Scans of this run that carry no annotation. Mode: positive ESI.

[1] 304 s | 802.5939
784.587,100 802.596,76 728.526,65 184.073,40 677.551,13 681.551,11

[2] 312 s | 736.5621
723.544,100 664.471,65 540.478,59 678.509,8

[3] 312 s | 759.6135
701.561,100 184.073,25 759.613,17 723.544,7 664.468,4

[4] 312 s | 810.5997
701.563,100 184.073,26 759.611,15 810.598,13 792.588,5

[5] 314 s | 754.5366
754.539,100 725.549,64 184.073,27 666.471,18 542.479,11 340.357,3 541.478,3 665.473,3

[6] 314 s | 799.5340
778.540,100 799.529,78 754.539,29 184.072,15 725.553,6

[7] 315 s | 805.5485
799.531,100 778.540,49 805.547,44 723.543,26 754.541,14 664.470,7

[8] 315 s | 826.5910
826.596,100 808.588,87 799.528,76 805.541,68 723.541,49 184.073,32 778.544,32 664.472,14 754.538,9 540.479,6 805.661,5

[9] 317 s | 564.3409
564.345,100 235.169,78 219.174,71 346.177,44 277.215,33 260.163,23 179.107,12 547.337,6 217.157,4 547.402,4 529.383,3 413.320,3

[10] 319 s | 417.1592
417.156,100 366.260,66 337.216,35 149.022,28 366.370,27 147.117,15 366.210,10 335.164,9 349.335,9 366.294,8 279.100,8 361.106,7 229.006,7 159.071,6 279.116,6 400.351,5 337.149,5 57.071,5 147.025,4 223.058,4 337.267,3 284.290,3 271.219,3 231.167,3

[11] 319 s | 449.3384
59.063,100 449.338,28 417.162,19 366.268,9 366.370,5 417.252,5 149.024,4

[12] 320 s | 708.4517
704.525,100 701.559,47 184.072,39 708.446,25 88.114,4

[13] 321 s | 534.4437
88.111,100 534.440,73 165.088,32 155.075,12 143.110,12 517.322,11 144.109,9 59.059,7 457.130,5 106.087,5

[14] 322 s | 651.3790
651.380,100 595.329,30 534.472,27 534.373,26 534.441,21 159.079,17 616.489,16 595.300,16 616.515,14 59.062,10 534.330,10 215.142,10 231.075,9 175.016,7 534.409,6 539.262,5 363.175,5 539.241,5 133.067,5 253.115,5 261.106,4 253.126,4 534.303,4 517.360,4 309.196,4 165.089,4 57.074,4 598.494,3

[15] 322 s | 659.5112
653.440,100 659.518,26 518.493,19 651.382,18 595.312,6 651.474,5 651.527,5 500.490,5

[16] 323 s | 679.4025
653.443,100 670.467,46 59.063,6

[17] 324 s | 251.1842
149.022,100 59.052,81 121.026,69 251.185,29 117.085,28 139.042,17 233.126,11 177.050,10 149.061,4

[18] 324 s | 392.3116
149.023,100 150.026,53 352.359,40 167.034,16 168.037,8 280.166,6 71.086,5

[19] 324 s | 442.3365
431.369,100 352.359,21 392.288,16 149.023,13 442.336,12 425.310,10 165.090,9 167.070,8 150.025,8 166.094,8 431.264,5

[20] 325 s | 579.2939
469.365,100 301.140,33 431.369,12 489.406,8

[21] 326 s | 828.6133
804.556,100 826.544,77 828.610,35 810.598,32 808.582,28 184.073,21 780.558,12 767.464,9 643.468,8

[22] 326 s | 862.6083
804.556,100 826.552,40 810.603,37 828.601,33 184.073,18 828.543,16 862.618,15 808.596,14 780.562,7 643.469,6

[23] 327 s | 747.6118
730.539,100 743.563,60 184.073,39 747.603,34 689.561,26 301.141,15 560.502,8 469.363,8 684.494,8

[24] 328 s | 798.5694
774.565,100 796.546,56 798.561,52 754.539,43 184.072,17 391.281,8 737.472,6 613.489,4

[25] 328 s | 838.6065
802.536,100 780.553,40 774.558,31 798.560,27 796.549,17 184.072,13 743.459,12 754.534,11 619.469,10

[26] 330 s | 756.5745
701.561,100 184.073,74 185.076,15 186.077,6

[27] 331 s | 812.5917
754.541,100 776.524,77 812.596,47 184.072,19 717.450,13 593.456,12 776.235,6 794.607,6

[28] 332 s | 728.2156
719.573,100 184.073,49 185.077,4

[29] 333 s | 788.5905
730.540,100 788.592,32 752.520,23 768.547,20 184.072,19

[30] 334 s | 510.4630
337.215,100 59.062,49 510.468,39 279.096,14 337.153,11 337.122,10 493.407,6 337.261,5 279.104,5

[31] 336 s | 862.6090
826.564,100 804.556,60 808.589,42 862.613,29 184.073,15 753.535,11 767.463,8 643.473,8 715.579,6

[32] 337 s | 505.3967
59.063,100

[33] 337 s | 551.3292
551.333,100 439.203,62 495.262,56 383.140,33 327.082,18 505.348,6 505.408,5

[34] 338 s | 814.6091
756.554,100 806.516,61 814.606,27 184.073,15

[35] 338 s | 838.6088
830.572,100 780.555,46 184.073,27 838.606,15 756.558,4

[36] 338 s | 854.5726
842.582,100 854.571,91 184.073,12 577.519,6

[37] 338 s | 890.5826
854.571,100 842.582,49 184.072,15 613.519,10 577.518,7 890.588,5 832.581,5

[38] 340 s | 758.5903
184.073,100 756.557,69 185.076,15 186.077,6

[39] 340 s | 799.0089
792.557,100 184.073,27 778.537,11

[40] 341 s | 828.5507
822.485,100 792.556,98 828.557,73 778.544,7 184.073,6 769.499,5 645.488,5 799.566,4

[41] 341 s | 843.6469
828.558,100 822.486,91 792.558,73 59.063,44 756.558,30 769.479,10 645.485,10 184.073,9 778.541,8 840.894,5 60.064,4

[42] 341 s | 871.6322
843.586,100 852.554,96 669.487,17 793.483,15 822.490,5 828.564,5 794.562,4

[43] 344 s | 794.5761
184.073,100 701.562,66 185.076,19 735.440,11 186.078,7

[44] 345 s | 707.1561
184.073,100 186.078,56 185.076,50 187.081,14 704.582,4 703.576,4

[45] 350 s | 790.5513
757.560,100 790.553,45 184.073,38 782.575,17 185.077,5

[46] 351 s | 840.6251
782.568,100 840.621,26 184.073,12 820.536,4

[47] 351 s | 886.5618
782.571,100 886.553,22 840.622,13 184.073,13 804.553,10

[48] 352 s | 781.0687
766.541,100 184.074,62 577.518,19 707.461,15 583.470,12 185.077,8 708.546,7

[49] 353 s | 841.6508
783.575,100 804.556,32 184.074,12 745.482,8 621.489,8 782.572,7

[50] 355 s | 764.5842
623.506,100 184.073,59 706.542,27 729.587,12 337.275,9

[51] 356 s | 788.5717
776.583,100 788.569,94 730.596,56 184.074,34 647.505,17 603.533,6

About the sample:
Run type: pooled QC
Method: QTOF positive mode
Data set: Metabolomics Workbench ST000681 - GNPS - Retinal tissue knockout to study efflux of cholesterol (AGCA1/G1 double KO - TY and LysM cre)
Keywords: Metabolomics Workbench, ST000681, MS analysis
